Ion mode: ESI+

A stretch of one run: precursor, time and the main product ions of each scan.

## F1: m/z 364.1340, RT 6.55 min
(320.138 999);
(320.157 896);
(136.067 469);
(168.063 427);
(130.050 420);
(254.129 386);
(261.063 365);
(198.135 358);
(302.152 310);
(362.177 303);
(184.077 289);
(362.142 282);
(179.057 276);
(341.741 262);
(362.157 255);
(118.091 248);
(321.911 241);
(95.059 234);
(250.051 234);
(127.057 227);
(258.263 227);
(263.918 227);
(264.911 227);
(319.671 227);
(321.093 227);
(88.055 220);
(147.062 220);
(149.026 220);
(152.057 220);
(209.069 220);
(229.982 220);
(102.089 214);
(170.067 214);
(175.089 214);
(177.053 214);
(304.161 214)

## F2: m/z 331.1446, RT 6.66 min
(185.072 999);
(157.077 257);
(130.064 155);
(186.079 137);
(140.047 118);
(158.061 101);
(103.052 94);
(158.085 70);
(202.102 63);
(187.080 62);
(184.151 52);
(225.124 52);
(186.090 49);
(309.198 49);
(130.079 48);
(202.063 47);
(244.113 46);
(245.123 46);
(168.047 44);
(227.154 44);
(264.899 44);
(181.107 43);
(256.910 42);
(115.081 41);
(200.069 41);
(114.090 39);
(181.157 39);
(276.876 39);
(295.975 39);
(263.975 38);
(266.293 38);
(147.085 37);
(192.133 37);
(257.040 37);
(290.090 37);
(84.045 36)

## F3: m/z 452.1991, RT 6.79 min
(452.194 999);
(452.199 886);
(233.105 770);
(206.096 646);
(232.099 434);
(250.121 403);
(379.174 329);
(234.115 263);
(379.188 252);
(231.093 203);
(236.122 203);
(154.086 200);
(378.168 169);
(205.085 166);
(171.094 149);
(197.122 146);
(206.085 140);
(154.090 137);
(121.076 135);
(231.115 128);
(235.113 128);
(204.074 126);
(380.306 126);
(219.099 122);
(154.083 119);
(325.124 119);
(147.060 108);
(193.095 108);
(434.196 108);
(365.181 103);
(366.159 103);
(450.282 99);
(218.103 95);
(250.146 95);
(209.022 88);
(309.169 88)

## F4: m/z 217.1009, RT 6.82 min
(176.984 999);
(144.082 278);
(132.995 207);
(148.991 161);
(166.996 161);
(215.198 146);
(178.016 139);
(141.064 128);
(141.963 128);
(84.048 124);
(94.034 116);
(106.982 116);
(176.109 116);
(177.954 116);
(157.010 113);
(180.093 113);
(131.961 109);
(151.009 109);
(199.165 109);
(202.057 109);
(114.059 101);
(130.980 101);
(149.009 101);
(99.045 98);
(134.969 98);
(153.958 98);
(135.113 94);
(166.100 94);
(194.993 94);
(133.991 90);
(156.141 90);
(150.968 86);
(178.977 86);
(115.091 83);
(131.973 83);
(142.051 83)

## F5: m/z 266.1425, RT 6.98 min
(85.028 999);
(266.140 384);
(207.069 376);
(105.032 114);
(207.086 68);
(175.086 60);
(144.103 56);
(207.097 44);
(208.064 43);
(123.044 42);
(77.040 38);
(84.043 35);
(209.071 31)

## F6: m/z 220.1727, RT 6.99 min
(161.098 999);
(161.110 466);
(115.058 207);
(193.027 199);
(160.087 155);
(138.090 151);
(108.959 147);
(159.972 143);
(121.022 131);
(128.051 131);
(177.018 131);
(89.038 127);
(120.096 123);
(165.052 123);
(200.988 123);
(130.069 119);
(131.062 119);
(218.155 119);
(91.056 115);
(103.057 115);
(144.008 115);
(220.176 115);
(154.957 111);
(167.060 107);
(182.079 107);
(107.951 100);
(117.045 100);
(115.080 96);
(136.953 96);
(139.123 96);
(146.082 96);
(162.109 96);
(120.044 92);
(141.073 92);
(207.093 92);
(96.026 88)

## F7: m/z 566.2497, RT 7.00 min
(266.114 999);
(264.099 510);
(137.072 211);
(253.113 178);
(203.085 123);
(267.145 120);
(267.116 117);
(130.051 115);
(175.089 108);
(135.056 106);
(268.120 88);
(377.098 88);
(202.097 81);
(248.110 78);
(246.090 77);
(247.091 77);
(254.111 75);
(234.075 65);
(170.137 63);
(248.098 63);
(322.136 63);
(556.761 63);
(209.093 58);
(322.064 58);
(156.101 57);
(190.082 57);
(366.146 57);
(511.278 57);
(346.976 55);
(547.198 55);
(121.079 54);
(265.108 54);
(207.091 52);
(222.104 52);
(253.062 52);
(296.940 52)

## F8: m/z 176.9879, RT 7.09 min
(137.041 999);
(90.948 234);
(146.125 234);
(159.079 234);
(121.052 226);
(121.081 226);
(152.061 226);
(130.067 218);
(119.040 210);
(128.959 210);
(115.062 201);
(125.957 177);
(139.027 177);
(125.002 153);
(120.845 129);
(137.002 113);
(99.134 97);
(134.845 89);
(90.084 81);
(108.149 72);
(92.980 64)

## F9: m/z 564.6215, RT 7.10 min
(198.090 999);
(216.100 929);
(235.121 506);
(329.181 493);
(110.072 432);
(145.060 382);
(143.118 320);
(217.086 315);
(86.097 286);
(355.173 259);
(358.219 234);
(329.197 214);
(171.079 211);
(216.117 196);
(153.069 189);
(236.124 182);
(558.956 178);
(301.186 166);
(252.107 164);
(301.222 164);
(170.085 162);
(199.088 162);
(166.056 153);
(493.589 153);
(191.103 149);
(225.096 149);
(176.083 144);
(284.161 137);
(493.225 135);
(179.096 133);
(117.063 130);
(162.103 128);
(157.137 126);
(546.740 126);
(207.122 124);
(365.162 124)

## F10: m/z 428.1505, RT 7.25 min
(282.074 999);
(238.090 932);
(210.096 604);
(209.085 581);
(236.072 574);
(137.065 432);
(425.153 365);
(193.091 350);
(237.075 336);
(281.088 320);
(182.081 283);
(223.041 283);
(289.117 283);
(411.067 283);
(301.856 268);
(367.797 261);
(377.085 261);
(413.031 261);
(428.152 261);
(190.070 253);
(230.075 253);
(257.895 253);
(426.160 253);
(135.070 246);
(136.063 246);
(239.123 246);
(301.160 246);
(154.099 239);
(253.113 239);
(253.138 239);
(264.167 239);
(287.107 239);
(302.135 239);
(402.033 239);
(120.071 231);
(197.133 231)

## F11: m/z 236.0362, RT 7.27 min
(176.987 999);
(125.004 633);
(194.036 496);
(175.031 404);
(179.004 381);
(136.954 366);
(125.013 359);
(194.994 351);
(117.075 313);
(129.061 313);
(195.096 297);
(158.983 290);
(153.956 275);
(90.041 259);
(131.052 259);
(180.021 259);
(86.098 252);
(126.136 252);
(132.995 252);
(167.005 252);
(216.075 252);
(134.976 244);
(174.990 244);
(174.094 236);
(84.050 229);
(106.062 221);
(139.018 221);
(152.999 221);
(78.998 206);
(121.012 206);
(149.069 206);
(149.095 206);
(155.085 206);
(161.072 206);
(149.106 198);
(164.987 198)

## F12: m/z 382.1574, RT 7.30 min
(257.088 999);
(238.095 467);
(167.075 397);
(94.064 318);
(225.104 283);
(94.070 254);
(256.135 204);
(122.060 184);
(84.045 145);
(120.078 138);
(195.091 134);
(238.120 134);
(240.117 134);
(240.090 131);
(168.067 125);
(366.158 125);
(258.089 118);
(310.050 118);
(168.077 116);
(226.111 114);
(238.131 114);
(339.139 114);
(167.094 107);
(239.117 107);
(106.067 101);
(198.091 101);
(207.077 94);
(149.042 90);
(237.109 85);
(251.169 85);
(200.043 83);
(215.886 83);
(266.113 83);
(324.865 83);
(95.062 81);
(134.076 81)

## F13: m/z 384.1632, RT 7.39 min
(238.086 999);
(210.091 488);
(239.091 300);
(165.073 283);
(255.107 166);
(183.088 103);
(84.048 76);
(238.126 66);
(248.102 66);
(244.070 63);
(116.069 58);
(366.160 58);
(206.037 57);
(275.914 57);
(303.990 57);
(166.070 55);
(188.982 55);
(201.062 55);
(184.005 54);
(172.092 52);
(298.795 52);
(237.091 51);
(117.052 49);
(144.087 49);
(178.091 49);
(286.171 49);
(288.280 49);
(190.061 48);
(236.095 48);
(320.142 48);
(93.067 46);
(170.067 46);
(191.048 46);
(194.079 46);
(240.076 46);
(259.059 46)

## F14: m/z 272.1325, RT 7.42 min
(179.087 999);
(151.086 944);
(194.100 682);
(211.108 512);
(226.123 451);
(152.092 414);
(178.079 402);
(212.116 372);
(202.092 353);
(165.072 341);
(130.052 280);
(193.096 268);
(182.050 225);
(261.026 225);
(173.053 219);
(220.072 219);
(195.944 213);
(257.197 213);
(139.982 207);
(118.068 201);
(224.094 201);
(243.066 201);
(121.071 195);
(154.053 195);
(115.068 189);
(180.959 189);
(219.130 189);
(252.926 189);
(253.971 189);
(126.125 183);
(148.078 183);
(168.081 183);
(192.074 183);
(229.011 183);
(236.105 183);
(255.101 183)

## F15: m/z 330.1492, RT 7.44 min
(330.146 999);
(226.098 236);
(149.072 164);
(135.056 140);
(313.038 114);
(123.055 112);
(244.108 101);
(109.055 95);
(108.044 94);
(121.040 70);
(110.026 66);
(96.047 65);
(123.067 62);
(122.066 59);
(321.164 50);
(119.058 49);
(134.071 48);
(234.004 44);
(241.958 44);
(208.076 43);
(214.066 43);
(221.088 42);
(95.046 41);
(136.072 41);
(189.058 41);
(241.049 41);
(135.078 40);
(96.058 38);
(132.100 38);
(282.179 38);
(226.893 37);
(100.075 36);
(130.086 36);
(150.066 36);
(181.097 36);
(225.092 36)

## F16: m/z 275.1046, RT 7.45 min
(176.983 999);
(159.090 383);
(195.000 354);
(136.954 281);
(202.997 266);
(160.971 237);
(148.992 215);
(154.063 215);
(129.066 200);
(203.019 200);
(166.065 182);
(188.072 179);
(235.010 171);
(236.038 168);
(202.063 142);
(133.066 139);
(170.043 135);
(182.081 135);
(177.004 131);
(219.033 131);
(226.119 131);
(169.085 120);
(190.997 120);
(124.995 117);
(267.877 117);
(156.112 113);
(159.128 113);
(177.014 113);
(193.012 113);
(200.981 113);
(212.088 113);
(239.061 113);
(257.101 113);
(275.103 113);
(83.071 109);
(120.963 109)

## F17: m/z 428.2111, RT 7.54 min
(184.069 999);
(104.106 606);
(136.062 255);
(105.106 213);
(123.085 209);
(197.097 205);
(124.998 202);
(297.069 202);
(281.159 188);
(280.111 159);
(149.070 156);
(297.135 152);
(147.085 138);
(184.111 138);
(385.163 138);
(330.863 135);
(86.099 131);
(119.066 131);
(219.148 131);
(169.067 128);
(276.166 128);
(203.009 124);
(215.079 124);
(423.289 124);
(141.065 120);
(415.143 120);
(85.110 117);
(201.085 117);
(269.083 117);
(273.124 117);
(341.911 117);
(389.815 117);
(121.078 113);
(135.095 113);
(172.898 113);
(176.066 113)

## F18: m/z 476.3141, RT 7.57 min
(459.283 999);
(177.113 466);
(476.309 291);
(133.085 160);
(221.138 113);
(415.256 103);
(327.207 97);
(371.223 95);
(460.279 87);
(309.190 83);
(134.090 80);
(89.057 77);
(265.164 69);
(460.304 69);
(384.307 66);
(262.922 63);
(474.205 63);
(283.180 60);
(147.092 56);
(428.870 54);
(164.047 53);
(459.325 53);
(179.124 51);
(219.096 51);
(333.228 51);
(379.992 51);
(133.105 50);
(147.064 50);
(86.099 48);
(125.000 48);
(219.123 48);
(301.872 48);
(188.110 45);
(221.156 45);
(264.157 45);
(353.198 45)

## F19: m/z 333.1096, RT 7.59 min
(217.095 999);
(260.092 531);
(260.103 426);
(316.080 341);
(168.080 339);
(200.071 327);
(154.065 237);
(242.085 223);
(168.094 220);
(196.074 209);
(169.080 189);
(170.105 175);
(181.092 161);
(188.085 161);
(270.069 161);
(313.032 161);
(156.081 152);
(254.895 141);
(155.076 121);
(170.095 113);
(258.190 113);
(254.079 110);
(105.030 102);
(242.067 102);
(157.091 99);
(267.056 99);
(128.067 96);
(140.065 96);
(168.170 96);
(201.933 96);
(214.099 96);
(224.064 96);
(268.948 96);
(185.086 93);
(245.097 93);
(154.082 90)

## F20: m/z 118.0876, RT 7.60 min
(118.088 999);
(99.974 70);
(95.998 51);
(105.925 32);
(86.051 22)

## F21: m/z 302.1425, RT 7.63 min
(172.117 999);
(198.138 969);
(168.081 938);
(258.186 787);
(129.069 772);
(266.106 772);
(154.088 757);
(187.032 726);
(265.248 681);
(196.081 590);
(161.096 545);
(239.170 545);
(222.116 514);
(257.194 514);
(170.061 485);
(84.083 469);
(111.117 469);
(131.057 454);
(135.060 454);
(167.114 454);
(269.114 454);
(98.983 439);
(271.129 439);
(169.087 424);
(241.908 424);
(249.171 424);
(257.182 424);
(153.072 409);
(170.973 409);
(300.212 409);
(194.946 394);
(248.181 394);
(113.060 363);
(136.062 363);
(138.139 363);
(152.070 363)

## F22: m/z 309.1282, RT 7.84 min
(309.125 999);
(118.066 312);
(263.122 312);
(238.119 270);
(217.080 256);
(132.046 241);
(164.068 208);
(153.133 199);
(181.936 170);
(243.088 170);
(105.068 166);
(120.084 166);
(104.108 161);
(197.083 161);
(301.245 161);
(102.057 156);
(279.705 156);
(281.118 156);
(146.039 151);
(99.070 147);
(251.963 147);
(121.076 142);
(130.953 142);
(136.984 142);
(161.096 142);
(206.087 142);
(265.118 142);
(176.073 137);
(231.955 137);
(119.068 133);
(155.108 133);
(167.042 133);
(183.082 133);
(208.101 133);
(226.893 133);
(226.997 133)

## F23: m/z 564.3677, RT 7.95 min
(564.359 999);
(547.340 772);
(547.315 379);
(221.146 190);
(221.138 180);
(548.339 180);
(265.164 163);
(238.988 149);
(434.037 142);
(260.992 129);
(312.237 125);
(431.022 125);
(367.242 122);
(216.012 119);
(484.147 119);
(234.164 115);
(269.073 115);
(312.943 115);
(455.887 112);
(203.146 105);
(236.086 105);
(250.122 105);
(285.157 105);
(351.841 105);
(371.242 105);
(142.976 102);
(208.105 102);
(223.153 102);
(262.118 102);
(264.102 102);
(352.996 102);
(375.170 102);
(378.930 102);
(475.953 102);
(503.111 102);
(90.068 98)

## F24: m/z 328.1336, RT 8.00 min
(242.094 999);
(108.047 398);
(267.096 340);
(149.074 327);
(135.055 305);
(96.046 265);
(122.049 265);
(311.116 225);
(326.190 203);
(126.057 199);
(243.890 194);
(248.088 159);
(285.713 159);
(299.968 159);
(229.099 155);
(248.133 155);
(249.062 155);
(287.055 155);
(151.995 146);
(267.148 146);
(208.088 141);
(306.966 141);
(261.776 137);
(110.023 133);
(136.054 133);
(137.078 133);
(149.024 133);
(236.138 133);
(237.040 133);
(241.905 133);
(243.094 133);
(283.198 133);
(285.933 133);
(310.190 133);
(121.062 128);
(201.078 128)

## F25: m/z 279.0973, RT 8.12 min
(149.024 999);
(176.983 475);
(219.057 314);
(178.999 257);
(153.955 246);
(173.050 211);
(220.059 175);
(196.002 161);
(121.027 157);
(136.951 131);
(131.050 124);
(200.003 119);
(128.061 115);
(221.008 115);
(221.019 103);
(104.057 96);
(162.968 89);
(123.021 87);
(197.016 87);
(120.956 84);
(249.087 84);
(178.969 82);
(185.126 82);
(236.056 82);
(162.994 80);
(211.934 80);
(238.054 80);
(246.092 80);
(114.911 77);
(211.104 77);
(219.035 77);
(256.920 77);
(81.031 75);
(138.035 75);
(160.083 75);
(122.035 73)

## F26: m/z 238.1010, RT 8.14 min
(210.100 999);
(183.087 808);
(211.089 663);
(92.050 401);
(184.096 397);
(209.094 345);
(155.074 275);
(152.998 271);
(154.068 266);
(182.081 252);
(166.061 247);
(103.072 229);
(94.064 187);
(227.152 182);
(176.986 177);
(139.013 173);
(168.081 173);
(91.982 168);
(115.938 168);
(193.104 168);
(211.103 168);
(218.965 168);
(125.002 159);
(157.091 159);
(179.071 159);
(181.099 154);
(220.092 154);
(139.056 149);
(165.072 149);
(192.957 149);
(82.069 145);
(93.058 145);
(118.065 145);
(121.062 145);
(133.062 145);
(170.923 145)

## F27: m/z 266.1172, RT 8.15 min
(137.072 999);
(175.089 930);
(120.045 889);
(84.043 813);
(136.064 641);
(121.049 613);
(130.053 544);
(150.986 400);
(187.083 338);
(84.053 269);
(98.068 248);
(95.062 220);
(96.067 214);
(147.098 214);
(151.073 214);
(204.088 214);
(130.102 207);
(130.981 207);
(163.125 207);
(168.995 200);
(187.116 200);
(203.120 200);
(207.990 200);
(224.114 200);
(249.079 200);
(91.056 193);
(118.068 193);
(133.041 193);
(136.952 193);
(144.959 193);
(175.109 193);
(255.073 193);
(94.065 186);
(126.100 186);
(154.963 186);
(250.085 186)

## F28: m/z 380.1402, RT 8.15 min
(238.097 999);
(255.076 559);
(380.140 553);
(223.085 381);
(254.120 271);
(167.075 238);
(120.046 210);
(211.091 186);
(255.107 184);
(255.113 178);
(239.105 176);
(253.106 175);
(168.078 162);
(147.054 152);
(194.084 152);
(195.105 149);
(183.089 128);
(130.051 110);
(236.083 102);
(147.075 97);
(238.119 97);
(196.076 93);
(226.070 87);
(345.734 85);
(117.046 84);
(256.081 78);
(177.061 76);
(201.112 71);
(265.066 71);
(289.170 71);
(323.038 71);
(350.668 71);
(237.090 69);
(248.128 69);
(256.113 69);
(140.053 67)

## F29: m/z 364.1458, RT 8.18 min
(255.076 999);
(364.141 904);
(121.051 201);
(167.074 181);
(255.099 142);
(249.073 127);
(194.082 113);
(223.085 111);
(195.094 110);
(193.080 108);
(120.045 104);
(256.081 97);
(196.075 91);
(168.083 81);
(166.069 64);
(257.072 59);
(86.098 53);
(223.100 52);
(238.093 52);
(129.070 50);
(244.102 48);
(221.072 47);
(313.027 47);
(120.081 46);
(183.093 46);
(224.089 46);
(92.048 45);
(103.054 36);
(120.069 36);
(185.067 35);
(165.101 34);
(252.123 34);
(263.898 34);
(154.072 33);
(249.107 33);
(250.933 33)

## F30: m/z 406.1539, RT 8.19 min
(120.081 999);
(226.884 832);
(390.166 832);
(151.051 765);
(396.487 765);
(243.143 682);
(322.067 682);
(388.140 632);
(298.102 599);
(391.183 599);
(404.144 583);
(192.089 566);
(147.094 549);
(193.053 549);
(205.086 549);
(237.075 549);
(376.244 549);
(109.061 532);
(395.878 532);
(154.065 516);
(191.107 516);
(270.122 516);
(286.106 516);
(377.962 516);
(380.687 516);
(154.087 500);
(161.097 500);
(238.146 500);
(169.067 483);
(184.071 483);
(277.138 483);
(221.106 466);
(222.161 466);
(261.093 466);
(149.132 449);
(336.001 449)

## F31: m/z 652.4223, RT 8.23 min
(635.384 999);
(636.397 850);
(177.115 504);
(140.065 487);
(368.154 462);
(646.804 454);
(487.494 380);
(251.110 347);
(596.089 347);
(473.335 330);
(377.082 314);
(121.088 305);
(247.085 297);
(590.057 297);
(390.127 289);
(491.338 289);
(396.990 281);
(389.220 272);
(488.191 272);
(268.983 264);
(351.095 264);
(129.067 256);
(147.079 248);
(238.087 248);
(364.121 248);
(239.102 239);
(221.143 231);
(257.050 231);
(340.017 231);
(410.093 231);
(642.024 231);
(221.965 223);
(245.099 223);
(457.903 223);
(523.710 223);
(591.941 223)

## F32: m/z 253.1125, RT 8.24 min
(193.086 999);
(121.101 455);
(253.115 395);
(105.068 306);
(194.087 306);
(158.061 298);
(133.087 268);
(179.067 261);
(212.032 261);
(116.067 246);
(181.169 239);
(222.102 239);
(107.069 224);
(125.959 224);
(151.974 224);
(225.098 216);
(117.080 209);
(157.018 209);
(166.904 209);
(212.988 209);
(224.107 209);
(92.049 194);
(188.963 194);
(211.066 194);
(247.967 194);
(127.899 186);
(157.045 171);
(215.075 171);
(246.895 171);
(141.073 164);
(168.079 149);
(154.089 142);
(157.988 142);
(168.953 142);
(138.991 134);
(193.102 134)

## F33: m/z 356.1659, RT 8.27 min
(91.055 999);
(182.099 525);
(210.091 403);
(220.106 215);
(354.168 185);
(227.118 181);
(299.931 174);
(136.062 155);
(84.059 141);
(227.893 141);
(280.156 141);
(183.096 133);
(221.068 133);
(329.836 133);
(175.093 130);
(353.156 126);
(293.117 122);
(335.117 122);
(173.005 118);
(228.127 118);
(252.111 118);
(333.897 118);
(348.215 118);
(104.051 115);
(110.061 115);
(170.081 115);
(316.082 115);
(335.931 115);
(336.133 115);
(108.079 111);
(184.102 111);
(244.908 111);
(309.134 111);
(339.165 111);
(121.030 107);
(118.076 104)

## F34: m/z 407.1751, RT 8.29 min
(261.102 999);
(141.059 243);
(262.106 215);
(233.116 159);
(407.175 135);
(232.100 132);
(261.128 103);
(262.128 98);
(196.097 95);
(84.047 93);
(117.056 91);
(231.076 88);
(260.118 83);
(215.903 81);
(216.079 79);
(218.088 73);
(266.888 71);
(278.127 69);
(233.106 68);
(210.973 63);
(224.078 63);
(323.900 63);
(260.003 61);
(340.062 61);
(163.125 59);
(215.156 59);
(225.887 59);
(352.763 59);
(141.089 57);
(151.934 57);
(220.074 57);
(293.182 56);
(156.064 54);
(232.086 54);
(307.937 54);
(331.069 54)

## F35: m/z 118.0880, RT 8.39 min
(118.085 999);
(116.557 116);
(99.346 29);
(71.486 17)

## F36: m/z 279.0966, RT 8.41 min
(149.023 999);
(219.058 489);
(176.984 403);
(177.988 163);
(148.991 159);
(201.047 156);
(153.954 132);
(136.953 129);
(183.036 127);
(220.080 127);
(163.977 111);
(205.016 106);
(238.051 102);
(173.051 95);
(171.035 90);
(219.082 86);
(154.966 84);
(178.001 82);
(154.074 77);
(150.024 73);
(126.060 70);
(151.027 68);
(202.952 63);
(218.010 61);
(242.923 61);
(121.024 59);
(167.033 59);
(107.951 55);
(147.970 55);
(154.133 55);
(161.105 55);
(162.933 55);
(166.090 55);
(196.004 55);
(215.124 55);
(217.933 55)

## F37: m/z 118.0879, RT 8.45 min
(118.089 999);
(105.038 139);
(113.959 70);
(103.979 66);
(94.939 62);
(115.053 50);
(111.030 22)

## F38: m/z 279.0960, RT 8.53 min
(279.095 999);
(149.023 557);
(153.956 283);
(219.056 264);
(176.986 188);
(179.001 122);
(219.109 109);
(136.954 79);
(194.996 78);
(150.027 77);
(149.048 68);
(171.032 65);
(183.079 65);
(227.036 63);
(134.972 59);
(205.024 59);
(153.072 57);
(177.989 53);
(167.031 49);
(177.978 48);
(90.947 41);
(118.065 41);
(220.058 41);
(240.949 41);
(133.979 40);
(201.049 39);
(143.052 38);
(252.982 38);
(86.108 37);
(163.011 37);
(255.114 37);
(118.983 36);
(151.985 36);
(239.057 36);
(110.085 34);
(148.003 34)

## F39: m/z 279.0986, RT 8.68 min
(149.022 999);
(219.057 721);
(176.985 353);
(179.001 306);
(215.021 306);
(105.034 288);
(200.987 275);
(149.036 270);
(120.080 242);
(136.956 214);
(162.968 188);
(238.053 160);
(194.998 147);
(147.107 136);
(154.077 131);
(158.974 131);
(154.135 129);
(177.986 129);
(236.025 129);
(232.015 121);
(153.963 113);
(258.008 113);
(150.031 111);
(203.998 106);
(95.065 103);
(205.007 98);
(173.985 93);
(185.989 90);
(219.024 90);
(233.038 90);
(236.138 90);
(251.103 88);
(183.036 85);
(221.011 85);
(233.059 85);
(106.039 82)

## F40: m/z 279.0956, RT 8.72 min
(279.093 999);
(149.024 577);
(219.058 275);
(176.984 217);
(194.995 199);
(215.023 133);
(196.002 124);
(148.986 120);
(136.956 116);
(177.004 90);
(150.029 89);
(173.053 87);
(220.071 76);
(182.971 71);
(236.010 63);
(181.047 62);
(162.896 59);
(254.015 55);
(135.945 54);
(222.063 49);
(130.974 48);
(205.016 48);
(93.034 47);
(129.067 47);
(153.069 47);
(175.995 47);
(105.068 45);
(159.095 45);
(167.043 45);
(172.118 45);
(173.807 45);
(193.986 45);
(207.091 45);
(236.065 45);
(253.988 45);
(81.032 44)
